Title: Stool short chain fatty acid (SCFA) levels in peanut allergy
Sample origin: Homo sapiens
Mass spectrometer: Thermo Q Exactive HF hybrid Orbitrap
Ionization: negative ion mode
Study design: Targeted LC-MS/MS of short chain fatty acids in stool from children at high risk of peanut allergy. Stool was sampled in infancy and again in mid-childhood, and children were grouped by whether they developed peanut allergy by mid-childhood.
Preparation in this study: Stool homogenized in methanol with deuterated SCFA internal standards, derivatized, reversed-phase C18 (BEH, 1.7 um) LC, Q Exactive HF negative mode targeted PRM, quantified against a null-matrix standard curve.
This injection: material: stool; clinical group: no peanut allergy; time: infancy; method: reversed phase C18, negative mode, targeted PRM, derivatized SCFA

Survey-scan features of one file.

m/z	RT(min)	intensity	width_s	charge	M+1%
379.8401	4.39	5.2e3	3	-	-
374.9072	4.39	5.2e3	4	-	-
269.9821	4.39	5.2e3	30	-	-
174.9969	4.40	8.9e3	21	-	-
363.8700	4.40	8.4e3	21	-	-
211.9182	4.40	8.0e3	4	-	-
194.9268	4.40	7.8e3	19	-	-
297.9011	4.40	6.1e3	3	-	-
234.8723	4.40	5.2e3	3	-	-
182.9769	4.40	5.1e3	3	-	-
159.9385	4.40	1.0e4	57	-	-
157.9306	4.40	6.7e3	2	-	-
211.9143	4.40	5.3e3	4	-	-
322.1163	4.41	1.4e4	4	-	-
341.9062	4.41	8.3e3	30	-	-
194.9328	4.41	7.2e3	6	-	-
227.9015	4.41	6.8e3	4	-	-
163.0394	4.41	6.7e3	17	-	-
188.9072	4.41	6.1e3	4	-	-
168.9804	4.41	5.8e3	2	-	-
276.9225	4.41	7.9e3	3	-	-
253.9039	4.41	7.1e3	3	-	-
331.1769	4.41	6.4e3	3	-	-
285.1713	4.42	2.4e4	3	-	-
177.9405	4.42	7.3e3	13	-	-
237.8712	4.42	5.1e3	2	-	-
350.1477	4.42	9.0e3	4	-	-
265.8868	4.42	7.8e3	7	-	-
298.9406	4.42	7.4e3	2	-	-
214.0486	4.42	7.1e3	4	-	-
358.8108	4.42	5.9e3	1	-	-
352.8726	4.43	2.3e4	53	-	-
342.8439	4.43	7.4e3	2	-	-
287.0890	4.43	5.8e3	4	-	-
397.8266	4.43	6.2e3	2	-	-
256.8224	4.43	5.9e3	2	-	-
299.8418	4.43	5.7e3	5	-	-
234.9295	4.43	5.6e3	2	-	-
174.8285	4.44	9.5e3	17	-	-
169.0501	4.44	7.2e3	5	-	-
218.8689	4.44	5.8e3	5	-	-
205.8927	4.44	5.4e3	3	-	-
374.9074	4.44	5.4e3	3	-	-
242.8875	4.44	7.7e3	8	-	-
156.9869	4.44	6.6e3	3	-	-
220.8491	4.44	5.8e3	4	-	-
375.8631	4.44	5.6e3	5	-	-
310.1051	4.44	5.5e3	3	-	-
160.9171	4.44	5.3e3	4	-	-
268.8689	4.44	5.3e3	4	-	-
194.9463	4.44	5.2e3	6	-	-
370.8870	4.45	6.6e3	5	-	-
351.9013	4.45	5.1e3	4	-	-
162.9329	4.45	7.6e3	5	-	-
237.9248	4.45	1.3e4	31	-	-
403.8791	4.45	1.2e4	49	-	-
359.8718	4.45	9.8e3	42	-	-
163.0394	4.45	6.7e3	8	-	-
150.9156	4.45	5.7e3	3	-	-
177.8650	4.46	9.7e3	49	-	-
173.0226	4.46	7.9e3	6	-	-
159.8862	4.46	5.1e3	5	-	-
283.9474	4.46	1.6e4	54	-	-
200.8898	4.46	7.9e3	9	-	-
336.8914	4.46	6.5e3	4	-	-
190.9211	4.46	6.0e3	2	-	-
281.0897	4.47	1.5e4	4	-	-
239.1230	4.47	8.5e3	4	-	-
225.0620	4.47	6.9e3	6	-	-
174.8283	4.47	6.8e3	4	-	-
195.9274	4.47	5.8e3	4	-	-
416.8476	4.47	5.6e3	8	-	-
255.9514	4.47	7.0e3	7	-	-
208.8400	4.48	8.9e3	39	-	-
253.8271	4.48	6.3e3	9	-	-
278.8537	4.48	6.2e3	14	-	-
211.9144	4.48	5.7e3	3	-	-
206.9885	4.48	5.5e3	3	-	-
171.0269	4.48	8.0e3	4	-	-
175.1162	4.48	7.5e3	4	-	-
273.8850	4.48	6.4e3	2	-	-
236.8577	4.48	6.4e3	2	-	-
281.9146	4.48	5.5e3	2	-	-
259.9101	4.48	6.5e3	7	-	-
324.8828	4.48	6.4e3	3	-	-
247.9628	4.48	6.2e3	2	-	-
377.8583	4.48	6.1e3	8	-	-
223.9023	4.49	2.3e4	10	-	-
173.0226	4.49	8.4e3	1	-	-
294.9863	4.49	7.2e3	12	-	-
182.9769	4.49	6.9e3	9	-	-
175.9413	4.49	6.7e3	3	-	-
233.9128	4.49	6.5e3	9	-	-
327.8600	4.49	6.3e3	3	-	-
205.7874	4.49	5.2e3	6	-	-
272.9215	4.49	8.8e3	35	-	-
452.9239	4.49	7.9e3	12	-	-
184.0247	4.49	7.1e3	2	-	-
222.9157	4.49	6.4e3	14	-	-
227.9015	4.50	6.4e3	2	-	-
160.9168	4.50	5.8e3	3	-	-
492.8067	4.50	5.7e3	2	-	-
223.9022	4.50	2.3e4	2	-	-
418.8467	4.50	6.5e3	4	-	-
297.9011	4.50	6.3e3	4	-	-
174.9145	4.51	8.9e3	29	-	-
278.9954	4.51	8.5e3	3	-	-
223.9181	4.51	7.2e3	15	-	-
234.9295	4.51	6.9e3	9	-	-
159.8862	4.51	6.6e3	3	-	-
188.9512	4.51	6.0e3	2	-	-
285.9273	4.51	5.3e3	2	-	-
276.9922	4.51	5.2e3	6	-	-
168.0297	4.51	5.1e3	2	-	-
353.8573	4.51	9.2e3	26	-	-
188.9072	4.51	7.7e3	13	-	-
156.9869	4.51	7.1e3	7	-	-
226.0073	4.51	6.8e3	2	-	-
155.8735	4.51	5.6e3	4	-	-
225.8461	4.51	5.5e3	3	-	-
290.0238	4.52	1.1e4	3	-	-
243.0185	4.52	9.9e3	3	-	-
207.8781	4.52	1.6e4	9	-	-
298.9407	4.52	8.0e3	41	-	-
185.0816	4.52	6.2e3	6	-	-
276.9225	4.52	6.0e3	2	-	-
326.1001	4.52	1.2e4	4	-	-
196.0725	4.52	8.0e3	21	-	-
291.0079	4.52	7.0e3	16	-	-
171.0269	4.52	6.9e3	10	-	-
362.9417	4.52	6.7e3	8	-	-
291.0211	4.52	6.3e3	2	-	-
256.8223	4.52	5.7e3	5	-	-
199.0471	4.52	5.7e3	5	-	-
211.9924	4.53	8.1e3	32	-	-
194.9056	4.53	7.5e3	11	-	-
212.9107	4.53	5.5e3	4	-	-
263.1042	4.53	5.5e3	2	-	-
235.9887	4.53	1.4e4	3	-	-
342.8439	4.53	6.5e3	6	-	-
253.8196	4.53	6.4e3	5	-	-
266.0900	4.53	5.7e3	3	-	-
190.9211	4.53	5.6e3	3	-	-
246.9366	4.53	5.1e3	4	-	-
348.1684	4.54	8.5e3	5	-	-
288.9370	4.54	7.5e3	17	-	-
411.8556	4.54	6.8e3	11	-	-
393.8504	4.54	6.3e3	3	-	-
344.9798	4.54	5.3e3	3	-	-
161.9350	4.54	5.1e3	2	-	-
408.1898	4.54	7.1e3	3	-	-
323.9012	4.54	6.7e3	18	-	-
168.9888	4.54	5.8e3	5	-	-
285.0009	4.54	5.7e3	4	-	-
258.8193	4.54	5.7e3	3	-	-
355.8943	4.56	8.9e3	9	-	-
155.0455	4.56	7.5e3	10	-	-
174.8284	4.56	7.3e3	3	-	-
160.9151	4.56	7.1e3	6	-	-
169.9069	4.56	5.1e3	5	-	-
273.0173	4.56	7.7e3	6	-	-
210.9403	4.56	6.9e3	7	-	-
187.0972	4.56	6.2e3	4	-	-
276.9226	4.56	6.0e3	3	-	-
332.8474	4.56	5.5e3	6	-	-
238.8703	4.56	6.6e3	6	-	-
297.9011	4.56	5.8e3	3	-	-
174.9291	4.56	5.6e3	1	-	-
255.8579	4.56	5.1e3	3	-	-
293.0616	4.57	1.6e4	4	-	-
172.8708	4.57	5.5e3	3	-	-
172.0278	4.57	9.9e3	53	-	-
200.8898	4.57	6.8e3	3	-	-
174.8281	4.57	6.6e3	4	-	-
308.8907	4.57	5.8e3	7	-	-
289.8908	4.57	5.7e3	5	-	-
304.9178	4.58	1.3e4	60	-	-
161.9251	4.58	6.2e3	2	-	-
194.9328	4.58	5.4e3	5	-	-
259.9101	4.58	5.2e3	3	-	-
218.9472	4.58	6.0e3	2	-	-
369.8618	4.58	5.4e3	7	-	-
174.9974	4.59	7.8e3	8	-	-
261.8801	4.59	6.9e3	8	-	-
207.9850	4.59	1.4e4	6	-	-
283.9298	4.59	9.3e3	34	-	-
222.9836	4.59	7.4e3	19	-	-
470.2532	4.59	5.8e3	1	-	-
253.8196	4.59	5.6e3	2	-	-
199.0470	4.60	7.6e3	2	-	-
377.8582	4.60	5.6e3	3	-	-
221.0042	4.60	5.6e3	10	-	-
194.9462	4.60	5.6e3	4	-	-
200.9330	4.60	5.4e3	9	-	-
242.8875	4.60	5.4e3	4	-	-
230.9139	4.60	6.6e3	34	-	-
239.8874	4.60	6.5e3	32	-	-
163.0394	4.60	5.9e3	8	-	-
179.8623	4.60	5.7e3	2	-	-
157.9306	4.60	5.5e3	4	-	-
